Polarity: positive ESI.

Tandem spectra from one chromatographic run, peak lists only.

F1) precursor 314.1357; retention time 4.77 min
Peak | mass/charge | Abund
1 | 139.072 | 3
2 | 157.084 | 5
3 | 184.112 | 26
4 | 212.109 | 11
5 | 215.012 | 4
6 | 220.021 | 3
7 | 221.950 | 5
8 | 242.007 | 3
9 | 268.097 | 100
10 | 269.094 | 9
11 | 279.128 | 3
12 | 286.112 | 11
13 | 298.119 | 5
14 | 298.155 | 4

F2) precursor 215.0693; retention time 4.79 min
Peak | mass/charge | Abund
1 | 151.933 | 19
2 | 167.071 | 24
3 | 173.092 | 22
4 | 184.114 | 49
5 | 185.115 | 28
6 | 190.053 | 30
7 | 192.997 | 41
8 | 201.030 | 44
9 | 204.026 | 30
10 | 204.062 | 85
11 | 212.102 | 20
12 | 215.071 | 100

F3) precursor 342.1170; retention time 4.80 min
Peak | mass/charge | Abund
1 | 184.112 | 29
2 | 200.022 | 5
3 | 258.078 | 14
4 | 268.096 | 64
5 | 298.073 | 6
6 | 301.087 | 7
7 | 305.080 | 13
8 | 314.082 | 11
9 | 316.088 | 15
10 | 319.098 | 7
11 | 328.100 | 22
12 | 333.113 | 38
13 | 334.105 | 21
14 | 342.118 | 100

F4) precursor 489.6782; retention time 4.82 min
Peak | mass/charge | Abund
1 | 184.111 | 8
2 | 212.107 | 6
3 | 268.096 | 41
4 | 269.100 | 9
5 | 276.091 | 9
6 | 298.074 | 6
7 | 314.086 | 8
8 | 316.084 | 9
9 | 328.102 | 23
10 | 333.112 | 21
11 | 334.097 | 9
12 | 342.117 | 58
13 | 343.120 | 8
14 | 489.678 | 100

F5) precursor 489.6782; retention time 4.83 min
Peak | mass/charge | Abund
1 | 184.111 | 6
2 | 212.108 | 5
3 | 268.096 | 32
4 | 269.099 | 8
5 | 276.090 | 6
6 | 314.086 | 8
7 | 316.086 | 6
8 | 319.098 | 7
9 | 328.102 | 21
10 | 333.112 | 17
11 | 334.098 | 7
12 | 342.117 | 52
13 | 343.120 | 6
14 | 489.678 | 100

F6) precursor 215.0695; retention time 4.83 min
Peak | mass/charge | Abund
1 | 103.007 | 9
2 | 113.962 | 5
3 | 133.924 | 3
4 | 154.065 | 3
5 | 184.110 | 15
6 | 185.113 | 3
7 | 190.049 | 5
8 | 194.771 | 6
9 | 195.804 | 3
10 | 201.049 | 4
11 | 204.063 | 14
12 | 206.066 | 13
13 | 212.106 | 13
14 | 215.071 | 100

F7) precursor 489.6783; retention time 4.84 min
Peak | mass/charge | Abund
1 | 184.111 | 4
2 | 212.105 | 3
3 | 268.096 | 20
4 | 269.101 | 4
5 | 276.089 | 3
6 | 314.088 | 4
7 | 316.086 | 4
8 | 319.097 | 3
9 | 328.100 | 13
10 | 333.113 | 12
11 | 334.097 | 4
12 | 342.117 | 33
13 | 343.119 | 3
14 | 489.678 | 100

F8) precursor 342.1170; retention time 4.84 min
Peak | mass/charge | Abund
1 | 184.112 | 11
2 | 212.106 | 20
3 | 240.070 | 13
4 | 258.076 | 15
5 | 268.095 | 80
6 | 269.100 | 15
7 | 286.109 | 20
8 | 294.104 | 18
9 | 314.085 | 16
10 | 316.091 | 11
11 | 328.102 | 23
12 | 333.113 | 21
13 | 334.096 | 27
14 | 342.119 | 100

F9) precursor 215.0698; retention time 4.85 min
Peak | mass/charge | Abund
1 | 103.006 | 11
2 | 132.973 | 5
3 | 168.082 | 7
4 | 176.998 | 6
5 | 181.040 | 6
6 | 184.111 | 27
7 | 190.053 | 6
8 | 196.126 | 7
9 | 197.153 | 12
10 | 201.060 | 5
11 | 204.061 | 20
12 | 212.113 | 11
13 | 213.065 | 7
14 | 215.070 | 100

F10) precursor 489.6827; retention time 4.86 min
Peak | mass/charge | Abund
1 | 212.105 | 6
2 | 258.080 | 8
3 | 268.095 | 29
4 | 269.098 | 7
5 | 276.090 | 6
6 | 314.084 | 9
7 | 319.097 | 6
8 | 328.101 | 26
9 | 333.111 | 18
10 | 334.099 | 6
11 | 342.117 | 41
12 | 343.118 | 5
13 | 388.105 | 6
14 | 489.677 | 100

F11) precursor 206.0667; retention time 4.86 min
Peak | mass/charge | Abund
1 | 96.090 | 24
2 | 103.007 | 22
3 | 124.993 | 17
4 | 134.032 | 21
5 | 157.081 | 17
6 | 181.042 | 22
7 | 182.084 | 18
8 | 184.086 | 19
9 | 184.102 | 17
10 | 190.051 | 23
11 | 195.040 | 33
12 | 200.983 | 14
13 | 201.055 | 26
14 | 204.064 | 100

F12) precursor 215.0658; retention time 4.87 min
Peak | mass/charge | Abund
1 | 117.010 | 16
2 | 175.997 | 17
3 | 180.084 | 17
4 | 190.040 | 16
5 | 195.067 | 21
6 | 197.076 | 16
7 | 199.885 | 17
8 | 202.093 | 25
9 | 204.064 | 62
10 | 206.035 | 16
11 | 206.064 | 46
12 | 211.022 | 23
13 | 212.107 | 55
14 | 215.068 | 100

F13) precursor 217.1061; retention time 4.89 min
Peak | mass/charge | Abund
1 | 103.008 | 9
2 | 140.983 | 12
3 | 153.061 | 9
4 | 165.006 | 27
5 | 184.111 | 16
6 | 185.113 | 11
7 | 190.034 | 9
8 | 197.060 | 14
9 | 201.104 | 11
10 | 203.801 | 11
11 | 204.064 | 33
12 | 212.101 | 14
13 | 215.067 | 66
14 | 217.102 | 100

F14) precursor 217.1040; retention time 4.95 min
Peak | mass/charge | Abund
1 | 97.035 | 5
2 | 112.119 | 7
3 | 137.012 | 11
4 | 142.998 | 8
5 | 150.988 | 8
6 | 153.125 | 9
7 | 155.116 | 10
8 | 177.012 | 6
9 | 181.121 | 6
10 | 184.075 | 6
11 | 211.014 | 15
12 | 213.965 | 6
13 | 215.069 | 12
14 | 217.104 | 100

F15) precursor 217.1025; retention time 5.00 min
Peak | mass/charge | Abund
1 | 139.075 | 59
2 | 144.987 | 93
3 | 157.011 | 54
4 | 170.985 | 66
5 | 174.991 | 39
6 | 183.020 | 66
7 | 193.003 | 44
8 | 195.038 | 73
9 | 204.065 | 61
10 | 205.087 | 100
11 | 211.040 | 46

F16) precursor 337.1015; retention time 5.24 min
Peak | mass/charge | Abund
1 | 95.086 | 5
2 | 103.039 | 6
3 | 146.999 | 6
4 | 150.918 | 6
5 | 209.063 | 8
6 | 237.023 | 6
7 | 239.044 | 5
8 | 248.143 | 7
9 | 273.054 | 7
10 | 297.067 | 5
11 | 303.020 | 6
12 | 312.993 | 9
13 | 335.210 | 10
14 | 337.105 | 100

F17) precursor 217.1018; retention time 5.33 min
Peak | mass/charge | Abund
1 | 74.935 | 7
2 | 133.925 | 9
3 | 145.048 | 9
4 | 147.004 | 6
5 | 162.043 | 7
6 | 165.010 | 15
7 | 167.022 | 6
8 | 170.019 | 10
9 | 185.048 | 8
10 | 193.004 | 28
11 | 193.047 | 7
12 | 195.017 | 6
13 | 211.009 | 7
14 | 217.104 | 100

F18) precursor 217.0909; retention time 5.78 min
Peak | mass/charge | Abund
1 | 111.114 | 100
2 | 164.016 | 74
3 | 169.981 | 68
4 | 177.026 | 56
5 | 182.108 | 97
6 | 211.015 | 91

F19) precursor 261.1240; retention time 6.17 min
Peak | mass/charge | Abund
1 | 125.085 | 79
2 | 143.070 | 73
3 | 163.012 | 70
4 | 205.152 | 100
5 | 207.052 | 48
6 | 237.038 | 76
7 | 240.046 | 48
8 | 256.026 | 67

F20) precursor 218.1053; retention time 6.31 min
Peak | mass/charge | Abund
1 | 134.930 | 20
2 | 155.008 | 35
3 | 157.048 | 34
4 | 173.983 | 26
5 | 186.083 | 29
6 | 188.072 | 37
7 | 194.159 | 28
8 | 200.048 | 39
9 | 203.099 | 100

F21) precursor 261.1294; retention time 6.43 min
Peak | mass/charge | Abund
1 | 192.053 | 11
2 | 239.984 | 7
3 | 244.108 | 8
4 | 250.063 | 11
5 | 261.132 | 100

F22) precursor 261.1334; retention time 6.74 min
Peak | mass/charge | Abund
1 | 153.091 | 6
2 | 202.045 | 6
3 | 203.067 | 5
4 | 217.073 | 11
5 | 261.130 | 100

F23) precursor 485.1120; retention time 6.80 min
Peak | mass/charge | Abund
1 | 116.997 | 4
2 | 173.080 | 7
3 | 181.157 | 5
4 | 219.050 | 4
5 | 224.079 | 5
6 | 274.933 | 6
7 | 288.011 | 4
8 | 299.042 | 5
9 | 299.080 | 6
10 | 341.332 | 4
11 | 369.295 | 4
12 | 429.324 | 4
13 | 437.133 | 4
14 | 485.115 | 100

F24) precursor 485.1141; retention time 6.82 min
Peak | mass/charge | Abund
1 | 114.080 | 7
2 | 188.018 | 8
3 | 201.022 | 6
4 | 227.022 | 9
5 | 301.009 | 10
6 | 301.056 | 6
7 | 312.964 | 7
8 | 313.023 | 8
9 | 323.171 | 9
10 | 356.994 | 8
11 | 445.254 | 6
12 | 450.926 | 7
13 | 460.018 | 8
14 | 485.113 | 100

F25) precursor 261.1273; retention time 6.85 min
Peak | mass/charge | Abund
1 | 134.072 | 66
2 | 189.123 | 66
3 | 239.223 | 100
4 | 242.100 | 51
5 | 242.919 | 83

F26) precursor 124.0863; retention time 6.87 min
Peak | mass/charge | Abund
1 | 79.003 | 6
2 | 124.087 | 100

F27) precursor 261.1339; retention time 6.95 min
Peak | mass/charge | Abund
1 | 165.089 | 8
2 | 174.090 | 6
3 | 192.999 | 6
4 | 216.134 | 11
5 | 227.028 | 11
6 | 261.132 | 100

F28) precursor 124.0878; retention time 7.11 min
Peak | mass/charge | Abund
1 | 123.091 | 24
2 | 124.040 | 5
3 | 124.086 | 100

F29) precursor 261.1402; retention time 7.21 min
Peak | mass/charge | Abund
1 | 153.136 | 80
2 | 166.108 | 93
3 | 183.002 | 60
4 | 250.018 | 100

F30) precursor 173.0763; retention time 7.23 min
Peak | mass/charge | Abund
1 | 128.110 | 12
2 | 128.986 | 6
3 | 131.925 | 17
4 | 133.086 | 8
5 | 149.933 | 5
6 | 161.050 | 9
7 | 173.078 | 100

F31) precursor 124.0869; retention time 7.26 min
Peak | mass/charge | Abund
1 | 123.076 | 6
2 | 123.092 | 5
3 | 124.040 | 10
4 | 124.087 | 100

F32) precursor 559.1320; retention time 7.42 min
Peak | mass/charge | Abund
1 | 138.056 | 6
2 | 182.090 | 4
3 | 224.058 | 4
4 | 225.053 | 11
5 | 229.063 | 5
6 | 254.128 | 4
7 | 282.053 | 4
8 | 302.063 | 4
9 | 309.272 | 4
10 | 335.186 | 6
11 | 357.060 | 4
12 | 437.085 | 4
13 | 460.073 | 4
14 | 559.128 | 100

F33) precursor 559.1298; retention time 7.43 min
Peak | mass/charge | Abund
1 | 191.020 | 5
2 | 284.996 | 8
3 | 299.083 | 7
4 | 371.095 | 7
5 | 372.094 | 5
6 | 373.081 | 8
7 | 375.082 | 4
8 | 393.188 | 5
9 | 506.072 | 5
10 | 538.469 | 4
11 | 544.616 | 5
12 | 556.325 | 6
13 | 556.534 | 3
14 | 559.128 | 100

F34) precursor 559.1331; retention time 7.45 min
Peak | mass/charge | Abund
1 | 82.944 | 5
2 | 116.996 | 7
3 | 135.003 | 7
4 | 208.029 | 6
5 | 229.068 | 5
6 | 271.985 | 5
7 | 301.064 | 10
8 | 342.279 | 10
9 | 373.091 | 6
10 | 375.068 | 6
11 | 383.263 | 6
12 | 544.201 | 6
13 | 556.404 | 5
14 | 559.130 | 100

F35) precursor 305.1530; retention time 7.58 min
Peak | mass/charge | Abund
1 | 140.987 | 14
2 | 237.116 | 7
3 | 303.129 | 13
4 | 305.157 | 100

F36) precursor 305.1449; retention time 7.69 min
Peak | mass/charge | Abund
1 | 261.119 | 48
2 | 303.115 | 60
3 | 303.166 | 45
4 | 303.192 | 100

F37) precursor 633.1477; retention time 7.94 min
Peak | mass/charge | Abund
1 | 97.063 | 8
2 | 223.062 | 20
3 | 226.063 | 10
4 | 228.040 | 7
5 | 297.076 | 7
6 | 344.010 | 9
7 | 357.064 | 16
8 | 373.099 | 9
9 | 374.108 | 12
10 | 438.797 | 11
11 | 531.288 | 7
12 | 630.237 | 7
13 | 631.068 | 7
14 | 633.152 | 100

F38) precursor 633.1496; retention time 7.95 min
Peak | mass/charge | Abund
1 | 109.057 | 3
2 | 223.062 | 5
3 | 299.062 | 3
4 | 301.065 | 3
5 | 357.068 | 7
6 | 371.108 | 5
7 | 373.100 | 4
8 | 375.109 | 4
9 | 399.228 | 4
10 | 447.111 | 4
11 | 488.960 | 4
12 | 499.767 | 5
13 | 567.325 | 3
14 | 633.150 | 100

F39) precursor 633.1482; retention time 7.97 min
Peak | mass/charge | Abund
1 | 205.087 | 7
2 | 223.059 | 12
3 | 227.036 | 6
4 | 239.096 | 5
5 | 309.160 | 6
6 | 355.064 | 5
7 | 357.093 | 6
8 | 371.103 | 10
9 | 372.100 | 11
10 | 373.101 | 14
11 | 429.073 | 8
12 | 435.045 | 6
13 | 555.128 | 5
14 | 633.146 | 100

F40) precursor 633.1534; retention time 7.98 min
Peak | mass/charge | Abund
1 | 223.035 | 7
2 | 224.095 | 5
3 | 226.047 | 6
4 | 326.800 | 6
5 | 361.789 | 6
6 | 371.092 | 8
7 | 372.092 | 10
8 | 373.100 | 19
9 | 380.971 | 6
10 | 385.189 | 6
11 | 423.162 | 12
12 | 519.251 | 6
13 | 630.027 | 6
14 | 633.148 | 100

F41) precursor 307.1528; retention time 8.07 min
Peak | mass/charge | Abund
1 | 115.053 | 6
2 | 138.910 | 5
3 | 149.026 | 10
4 | 185.084 | 6
5 | 187.043 | 7
6 | 202.871 | 5
7 | 218.874 | 10
8 | 274.873 | 6
9 | 290.877 | 6
10 | 305.155 | 100
11 | 305.227 | 7
12 | 307.154 | 32

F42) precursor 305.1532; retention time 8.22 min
Peak | mass/charge | Abund
1 | 90.978 | 5
2 | 99.081 | 4
3 | 113.134 | 5
4 | 211.099 | 6
5 | 250.892 | 5
6 | 262.833 | 4
7 | 303.143 | 4
8 | 305.158 | 100

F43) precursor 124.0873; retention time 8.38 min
Peak | mass/charge | Abund
1 | 83.059 | 2
2 | 124.086 | 100

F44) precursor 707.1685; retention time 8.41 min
Peak | mass/charge | Abund
1 | 166.125 | 5
2 | 226.040 | 6
3 | 268.132 | 7
4 | 285.010 | 10
5 | 299.060 | 9
6 | 348.780 | 5
7 | 373.094 | 6
8 | 432.097 | 5
9 | 447.129 | 5
10 | 448.112 | 7
11 | 641.938 | 7
12 | 645.506 | 5
13 | 704.821 | 6
14 | 707.169 | 100

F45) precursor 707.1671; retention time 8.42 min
Peak | mass/charge | Abund
1 | 173.044 | 4
2 | 190.999 | 5
3 | 203.046 | 4
4 | 223.078 | 5
5 | 229.983 | 4
6 | 283.047 | 4
7 | 300.090 | 5
8 | 362.031 | 4
9 | 371.105 | 7
10 | 373.110 | 6
11 | 430.082 | 8
12 | 473.149 | 5
13 | 610.427 | 4
14 | 707.167 | 100

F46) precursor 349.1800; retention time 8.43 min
Peak | mass/charge | Abund
1 | 165.049 | 6
2 | 236.042 | 13
3 | 261.145 | 5
4 | 303.158 | 7
5 | 307.059 | 8
6 | 347.188 | 11
7 | 349.183 | 100

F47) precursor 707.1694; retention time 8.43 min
Peak | mass/charge | Abund
1 | 150.058 | 7
2 | 175.129 | 7
3 | 188.973 | 6
4 | 195.806 | 7
5 | 223.067 | 7
6 | 357.068 | 7
7 | 371.108 | 10
8 | 372.104 | 10
9 | 373.103 | 10
10 | 374.097 | 9
11 | 429.093 | 9
12 | 448.138 | 8
13 | 680.816 | 9
14 | 707.172 | 100

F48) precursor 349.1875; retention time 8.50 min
Peak | mass/charge | Abund
1 | 123.037 | 41
2 | 137.101 | 87
3 | 190.908 | 67
4 | 198.181 | 100
5 | 209.116 | 77
6 | 234.151 | 82
7 | 243.118 | 62
8 | 263.136 | 64
9 | 289.143 | 77
10 | 347.022 | 67
11 | 347.176 | 74
12 | 347.202 | 95

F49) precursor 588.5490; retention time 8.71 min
Peak | mass/charge | Abund
1 | 142.078 | 30
2 | 173.099 | 19
3 | 217.080 | 24
4 | 231.144 | 20
5 | 248.013 | 23
6 | 269.135 | 26
7 | 283.283 | 35
8 | 289.935 | 19
9 | 291.238 | 21
10 | 506.785 | 23
11 | 558.011 | 23
12 | 586.041 | 30
13 | 588.545 | 100

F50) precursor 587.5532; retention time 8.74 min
Peak | mass/charge | Abund
1 | 80.947 | 6
2 | 123.096 | 8
3 | 148.086 | 6
4 | 200.100 | 5
5 | 283.119 | 5
6 | 295.150 | 6
7 | 304.264 | 8
8 | 378.135 | 7
9 | 448.396 | 6
10 | 456.009 | 6
11 | 556.304 | 6
12 | 585.477 | 6
13 | 586.031 | 10
14 | 587.547 | 100

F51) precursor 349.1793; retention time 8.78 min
Peak | mass/charge | Abund
1 | 178.120 | 4
2 | 329.210 | 4
3 | 333.077 | 4
4 | 333.200 | 5
5 | 349.183 | 100

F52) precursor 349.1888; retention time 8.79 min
Peak | mass/charge | Abund
1 | 165.164 | 4
2 | 179.070 | 5
3 | 283.013 | 5
4 | 305.257 | 4
5 | 313.225 | 3
6 | 347.337 | 3
7 | 349.188 | 100

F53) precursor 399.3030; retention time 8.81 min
Peak | mass/charge | Abund
1 | 80.949 | 44
2 | 82.955 | 65
3 | 115.966 | 56
4 | 137.058 | 77
5 | 155.068 | 46
6 | 192.072 | 60
7 | 203.060 | 49
8 | 265.104 | 46
9 | 297.169 | 46
10 | 316.981 | 56
11 | 339.186 | 63
12 | 397.257 | 49
13 | 397.295 | 100
14 | 397.339 | 81

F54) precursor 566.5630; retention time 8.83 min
Peak | mass/charge | Abund
1 | 80.946 | 5
2 | 201.065 | 4
3 | 259.162 | 7
4 | 281.297 | 20
5 | 282.282 | 97
6 | 283.288 | 31
7 | 299.309 | 17
8 | 300.309 | 10
9 | 309.330 | 16
10 | 310.310 | 100
11 | 311.314 | 18
12 | 327.334 | 12
13 | 328.332 | 10
14 | 566.565 | 38

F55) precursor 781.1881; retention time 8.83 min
Peak | mass/charge | Abund
1 | 299.071 | 9
2 | 300.056 | 7
3 | 356.068 | 10
4 | 357.059 | 10
5 | 358.075 | 7
6 | 364.243 | 7
7 | 371.097 | 9
8 | 372.100 | 9
9 | 373.105 | 19
10 | 446.120 | 11
11 | 492.314 | 7
12 | 505.047 | 7
13 | 505.091 | 7
14 | 781.185 | 100

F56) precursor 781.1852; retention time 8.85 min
Peak | mass/charge | Abund
1 | 115.072 | 11
2 | 173.023 | 9
3 | 244.164 | 7
4 | 297.078 | 8
5 | 357.071 | 11
6 | 371.094 | 8
7 | 373.099 | 17
8 | 388.291 | 7
9 | 428.945 | 8
10 | 447.091 | 8
11 | 594.151 | 9
12 | 746.664 | 9
13 | 770.956 | 8
14 | 781.186 | 100

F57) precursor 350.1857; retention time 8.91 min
Peak | mass/charge | Abund
1 | 107.071 | 29
2 | 173.082 | 41
3 | 226.129 | 31
4 | 309.107 | 29
5 | 331.188 | 27
6 | 333.200 | 27
7 | 348.162 | 29
8 | 350.188 | 100

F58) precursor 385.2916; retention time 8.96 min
Peak | mass/charge | Abund
1 | 123.050 | 11
2 | 137.054 | 8
3 | 175.088 | 9
4 | 282.273 | 9
5 | 328.200 | 6
6 | 331.226 | 8
7 | 338.257 | 7
8 | 338.339 | 18
9 | 338.374 | 6
10 | 339.134 | 6
11 | 379.978 | 8
12 | 383.185 | 10
13 | 383.281 | 20
14 | 385.296 | 100

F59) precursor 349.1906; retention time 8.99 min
Peak | mass/charge | Abund
1 | 237.142 | 58
2 | 333.192 | 53
3 | 347.171 | 100
4 | 347.255 | 42

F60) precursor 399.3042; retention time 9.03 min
Peak | mass/charge | Abund
1 | 145.085 | 5
2 | 190.890 | 11
3 | 355.116 | 6
4 | 397.021 | 5
5 | 397.285 | 7
6 | 399.310 | 100
